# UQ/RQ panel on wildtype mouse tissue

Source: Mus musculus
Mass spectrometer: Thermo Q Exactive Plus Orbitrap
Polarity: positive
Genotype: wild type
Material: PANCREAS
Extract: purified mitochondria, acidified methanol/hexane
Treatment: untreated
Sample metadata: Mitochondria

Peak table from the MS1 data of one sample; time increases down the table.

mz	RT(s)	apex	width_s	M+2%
741.551	248	2.6e4	4	-
618.410	248	2.3e4	6	-
609.489	248	2.1e4	9	-
626.506	248	3.6e4	4	-
710.495	248	2.5e4	10	-
638.656	248	2.4e4	9	-
892.657	248	2.3e4	4	-
687.392	248	2.2e4	7	-
838.634	249	6.5e4	14	-
920.703	249	4.6e4	21	-
654.513	249	3.4e4	5	-
758.227	249	2.6e4	9	-
669.518	249	2.2e4	15	-
635.476	249	7.7e4	5	-
876.669	249	4.6e4	15	-
704.527	249	3.9e4	4	-
864.662	249	2.8e4	6	-
673.527	250	7.3e4	18	-
606.473	250	7.1e4	7	-
678.003	250	6.8e4	11	-
602.467	250	4.7e4	4	-
715.540	250	3.8e4	9	-
964.727	250	3.2e4	11	-
800.579	250	3.2e4	4	-
623.454	250	3.1e4	7	-
828.614	250	2.5e4	6	-
861.645	250	2.1e4	7	-
637.474	250	2.1e4	10	-
736.547	251	7.6e4	10	-
619.458	251	7.4e4	13	-
832.633	251	7.3e4	15	-
665.007	251	5.8e4	12	-
723.048	251	5.6e4	10	-
694.026	251	5.3e4	9	-
698.533	251	5.2e4	6	-
640.551	251	4.9e4	8	-
635.991	251	4.8e4	12	-
781.086	251	4.7e4	11	-
740.545	251	4.2e4	4	-
699.519	251	4.1e4	3	-
868.149	251	3.9e4	9	-
694.544	251	3.3e4	9	-
696.515	251	3.3e4	6	-
948.700	251	3.2e4	4	-
845.632	251	3.1e4	3	-
638.549	251	3.0e4	6	-
841.636	251	2.9e4	2	-
847.631	251	2.6e4	10	-
737.049	251	2.1e4	14	-
817.468	251	7.6e4	9	-
730.424	251	5.9e4	4	-
670.515	251	4.5e4	12	-
790.564	251	4.1e4	4	-
904.707	251	3.6e4	5	-
802.601	251	3.4e4	9	-
669.420	251	3.2e4	9	-
863.648	251	2.2e4	9	-
708.029	251	2.2e4	12	-
705.500	252	4.1e4	11	-
818.450	252	3.9e4	9	-
831.624	252	3.5e4	6	-
939.512	252	3.3e4	2	-
795.460	252	3.2e4	8	-
826.586	252	2.5e4	4	-
612.507	252	7.9e4	20	-
653.345	252	6.2e4	4	-
701.559	252	5.2e4	11	-
689.526	252	5.1e4	10	-
687.548	252	4.9e4	5	-
671.503	252	4.7e4	6	-
974.662	252	3.9e4	2	-
836.586	252	3.9e4	5	-
900.730	252	3.9e4	7	-
631.470	252	3.4e4	11	-
721.487	252	3.1e4	12	-
647.454	252	2.9e4	6	-
956.735	252	2.9e4	4	-
879.510	252	2.6e4	4	-
697.515	252	2.5e4	7	-
914.648	252	2.2e4	4	-
859.639	252	2.1e4	4	-
891.655	252	2.0e4	5	-
817.623	253	3.9e4	10	-
948.727	253	3.5e4	7	-
740.558	253	2.9e4	6	-
861.663	253	2.4e4	6	-
968.686	253	2.3e4	5	-
905.683	253	2.2e4	6	-
736.046	254	8.0e4	12	-
601.479	254	6.3e4	4	-
621.441	254	6.1e4	20	-
659.501	254	5.7e4	8	-
610.500	254	5.6e4	14	-
684.569	254	5.3e4	2	-
694.033	254	5.2e4	4	-
781.094	254	5.0e4	6	-
810.109	254	4.7e4	14	-
731.560	254	4.3e4	2	-
800.594	254	3.5e4	8	-
925.671	254	3.5e4	11	-
724.597	254	2.7e4	6	-
693.020	254	2.5e4	4	-
954.710	254	2.5e4	4	-
758.219	254	2.2e4	4	-
693.541	254	7.3e4	2	-
688.528	254	6.9e4	3	-
617.471	254	5.2e4	17	-
867.663	254	4.7e4	5	-
742.572	254	4.7e4	7	-
904.698	254	4.6e4	4	-
639.353	254	4.1e4	4	-
897.170	254	2.5e4	17	-
825.637	254	2.1e4	4	-
681.485	255	8.4e4	15	-
822.605	255	7.4e4	12	-
794.087	255	6.9e4	12	-
752.071	255	6.5e4	14	-
837.621	255	4.4e4	4	-
860.670	255	4.3e4	8	-
698.531	255	4.1e4	2	-
879.287	255	4.0e4	10	-
692.532	255	4.0e4	17	-
840.672	255	3.8e4	7	-
956.736	255	3.2e4	12	-
928.691	255	3.1e4	10	-
641.477	255	2.5e4	10	-
751.065	255	2.4e4	15	-
666.453	255	2.2e4	7	-
844.629	255	3.6e4	13	-
814.641	255	3.5e4	6	-
738.496	255	3.2e4	6	-
881.134	255	2.6e4	8	-
766.070	255	2.2e4	12	-
851.627	256	6.3e4	12	-
640.542	256	5.7e4	10	-
652.555	256	5.6e4	6	-
868.677	256	5.1e4	14	-
625.397	256	5.1e4	9	-
881.646	256	4.2e4	12	-
643.367	256	4.2e4	15	-
835.586	256	4.2e4	3	-
820.609	256	4.1e4	12	-
710.590	256	3.8e4	13	-
655.377	256	3.6e4	5	-
817.609	256	3.5e4	9	-
741.563	256	3.5e4	7	-
924.632	256	3.1e4	4	-
922.731	256	3.0e4	6	-
731.403	256	2.9e4	5	-
727.556	256	2.8e4	7	-
923.606	256	2.7e4	7	-
713.443	256	2.6e4	13	-
862.645	256	2.5e4	6	-
946.716	256	2.3e4	10	-
992.750	256	2.3e4	6	-
921.725	256	2.2e4	4	-
824.109	256	2.2e4	9	-
714.556	257	4.1e4	5	-
738.628	257	3.8e4	8	-
884.686	257	3.6e4	11	-
885.682	257	3.6e4	6	-
847.648	257	3.2e4	8	-
744.454	257	2.9e4	2	-
605.404	257	2.7e4	11	-
868.157	257	2.6e4	4	-
918.694	257	2.5e4	6	-
889.662	257	2.4e4	6	-
881.296	257	2.3e4	9	-
634.447	257	7.2e4	10	-
749.416	257	3.8e4	2	-
734.563	257	3.3e4	6	-
875.654	257	2.9e4	6	-
888.654	257	2.2e4	6	-
957.742	257	2.1e4	7	-
787.463	258	8.5e4	2	-
896.689	258	5.1e4	6	-
624.545	258	4.4e4	9	-
818.614	258	3.8e4	7	-
674.532	258	3.7e4	6	-
860.658	258	3.5e4	6	-
669.406	258	3.3e4	8	-
821.611	258	2.6e4	8	-
813.627	259	3.6e4	4	-
871.674	259	2.7e4	7	-
601.472	259	6.8e4	4	-
909.689	259	4.4e4	11	-
663.013	259	4.3e4	10	-
753.496	259	4.1e4	6	-
912.715	259	3.3e4	15	-
990.692	259	3.2e4	4	-
938.699	259	2.8e4	3	-
754.628	259	2.5e4	6	-
952.710	259	2.3e4	6	-
989.695	259	2.3e4	11	-
678.472	260	8.0e4	9	-
677.484	260	7.4e4	2	-
707.464	260	7.2e4	4	-
704.517	260	5.0e4	12	-
645.507	260	4.6e4	15	-
618.485	260	3.4e4	5	-
736.624	260	3.0e4	5	-
908.689	260	2.8e4	10	-
812.646	260	2.7e4	9	-
639.565	260	2.4e4	6	-
906.694	260	2.3e4	9	-
650.546	260	8.0e4	6	-
768.517	260	7.2e4	4	-
630.391	260	6.2e4	2	-
772.601	260	5.9e4	4	-
700.557	260	5.8e4	7	-
673.533	260	5.4e4	5	-
799.610	260	5.0e4	7	-
811.598	260	4.9e4	8	-
622.547	260	4.2e4	12	-
670.527	260	4.2e4	8	-
902.683	260	4.0e4	4	-
874.646	260	4.0e4	7	-
872.644	260	3.7e4	6	-
845.629	260	3.7e4	9	-
671.540	260	3.5e4	3	-
708.601	260	3.4e4	5	-
828.628	260	3.1e4	4	-
766.648	260	2.9e4	6	-
886.674	260	2.9e4	4	-
940.744	260	2.8e4	7	-
678.577	260	2.7e4	4	-
942.712	260	2.7e4	10	-
937.713	260	2.3e4	3	-
915.678	260	2.3e4	4	-
969.718	260	2.2e4	5	-
797.660	260	2.1e4	5	-
666.600	261	6.3e4	4	46
757.591	261	5.5e4	11	-
611.358	261	4.6e4	4	-
892.685	261	2.6e4	8	-
975.709	261	2.5e4	7	-
809.106	261	2.4e4	11	-
954.742	261	2.3e4	8	-
730.422	262	7.7e4	53	-
643.526	262	7.3e4	23	-
630.619	262	6.9e4	14	-
761.584	262	6.1e4	9	49
607.385	262	6.0e4	2	-
808.601	262	5.9e4	7	-
771.605	262	5.8e4	11	-
635.458	262	5.6e4	8	-
896.705	262	5.3e4	3	-
830.630	262	5.1e4	15	-
615.487	262	5.0e4	4	-
824.665	262	5.0e4	3	-
625.389	262	4.8e4	4	-
754.517	262	4.5e4	4	-
605.472	262	4.3e4	4	-
873.642	262	4.2e4	13	-
861.500	262	4.0e4	14	-
859.671	262	3.6e4	5	-
737.485	262	3.5e4	3	-
827.621	262	3.2e4	4	-
876.655	262	3.2e4	8	-
972.743	262	3.2e4	10	-
863.630	262	3.2e4	12	-
613.510	262	3.0e4	6	-
797.541	262	2.9e4	9	-
854.578	262	2.6e4	17	-
907.646	262	2.5e4	3	-
944.711	262	2.4e4	6	-
953.724	262	2.2e4	6	-
731.549	262	4.0e4	4	-
837.129	262	3.8e4	7	-
848.640	262	3.7e4	11	-
917.695	262	3.2e4	4	-
606.539	262	2.7e4	6	-
889.674	262	2.6e4	10	-
968.676	262	2.4e4	4	-
646.499	262	2.3e4	5	-
901.670	262	2.3e4	5	-
787.092	262	2.1e4	6	-
774.573	263	5.1e4	10	-
776.567	263	3.8e4	7	-
715.587	263	3.4e4	5	-
905.657	263	2.8e4	5	-
765.080	263	2.4e4	7	-
734.554	264	4.9e4	4	-
743.583	264	4.4e4	3	-
852.670	264	4.3e4	4	-
765.521	264	2.8e4	7	-
742.576	264	4.8e4	6	-
884.704	264	4.1e4	2	-
866.670	264	3.4e4	4	-
602.525	264	2.2e4	2	-
660.529	265	5.3e4	5	-
696.599	265	4.9e4	4	-
636.564	265	4.4e4	11	-
689.375	265	3.4e4	3	-
710.624	265	3.2e4	6	-
690.374	265	3.2e4	4	-
812.660	265	3.1e4	12	-
866.150	265	3.0e4	9	-
910.710	265	3.0e4	5	-
714.572	265	2.9e4	4	-
687.397	265	2.8e4	5	-
688.382	265	2.7e4	4	-
941.748	265	2.6e4	7	-
699.044	265	2.5e4	8	-
867.705	265	2.4e4	6	-
805.596	265	2.3e4	3	-
956.756	265	2.2e4	6	-
632.413	265	6.7e4	4	-
893.681	265	6.7e4	7	-
631.415	265	6.6e4	4	-
722.629	265	5.5e4	9	-
815.637	265	4.9e4	15	-
641.453	265	4.5e4	2	-
782.668	265	2.9e4	10	-
935.746	265	2.4e4	4	-
691.370	265	2.4e4	3	-
711.559	265	2.3e4	7	-
688.522	266	7.0e4	9	-
922.698	266	6.0e4	5	-
896.723	266	4.2e4	4	-
615.589	266	3.8e4	6	-
640.584	266	3.8e4	5	-
840.700	266	3.6e4	17	-
818.598	266	3.5e4	7	-
753.510	266	3.4e4	7	-
923.195	266	3.1e4	6	-
861.640	266	2.8e4	12	-
731.422	266	2.7e4	17	-
671.552	266	2.6e4	4	-
918.710	266	2.5e4	4	-
962.729	266	2.2e4	6	-
970.765	266	2.2e4	7	-
637.474	267	8.2e4	2	-
684.542	267	7.6e4	6	-
615.496	267	7.4e4	7	-
683.530	267	6.1e4	4	-
739.479	267	5.7e4	6	-
780.679	267	5.7e4	9	-
882.737	267	4.9e4	7	-
793.532	267	3.9e4	4	-
713.445	267	3.9e4	3	-
978.776	267	3.6e4	6	-
931.697	267	3.2e4	14	-
964.726	267	3.1e4	7	-
765.649	267	2.2e4	6	-
878.720	267	2.2e4	5	-
753.647	267	2.1e4	5	-
716.549	267	7.4e4	8	-
625.398	267	5.8e4	7	-
838.702	267	5.1e4	9	-
738.652	267	4.7e4	6	-
715.576	267	4.4e4	4	-
676.521	267	3.3e4	4	-
857.676	267	3.3e4	12	-
952.755	267	3.2e4	4	-
693.448	267	2.3e4	6	-
980.754	267	2.3e4	5	-
616.571	268	7.7e4	4	-
630.633	268	5.5e4	7	-
669.413	268	5.4e4	3	-
609.573	268	5.4e4	6	-
839.708	268	4.7e4	4	-
692.602	268	4.1e4	4	-
735.535	268	4.1e4	4	-
621.445	268	3.9e4	4	-
698.554	268	3.6e4	6	-
704.595	268	3.4e4	7	-
763.567	268	3.3e4	4	-
976.736	268	3.2e4	5	-
965.716	268	3.0e4	2	-
911.717	268	2.8e4	6	-
919.730	268	2.8e4	7	-
885.700	268	2.8e4	2	-
757.084	268	2.7e4	3	-
677.031	268	2.2e4	6	-
761.596	268	4.7e4	5	-
600.470	268	4.2e4	6	-
754.644	268	3.4e4	5	-
643.372	268	3.1e4	4	-
737.635	268	3.1e4	7	-
940.765	268	2.8e4	6	-
930.739	268	2.6e4	5	-
723.635	268	2.4e4	5	-
638.573	269	8.3e4	18	-
738.639	269	6.7e4	14	-
666.610	269	5.6e4	7	-
682.615	269	5.0e4	5	-
622.576	269	4.7e4	2	-
795.688	269	4.6e4	4	-
601.449	269	3.2e4	5	-
899.730	269	2.3e4	6	-
652.580	270	7.5e4	3	-
864.713	270	7.5e4	3	-
824.671	270	6.9e4	4	-
628.514	270	6.1e4	4	-
696.635	270	5.7e4	4	-
754.658	270	4.5e4	7	-
646.552	270	3.0e4	5	-
884.722	270	2.8e4	5	-
808.698	270	6.6e4	7	-
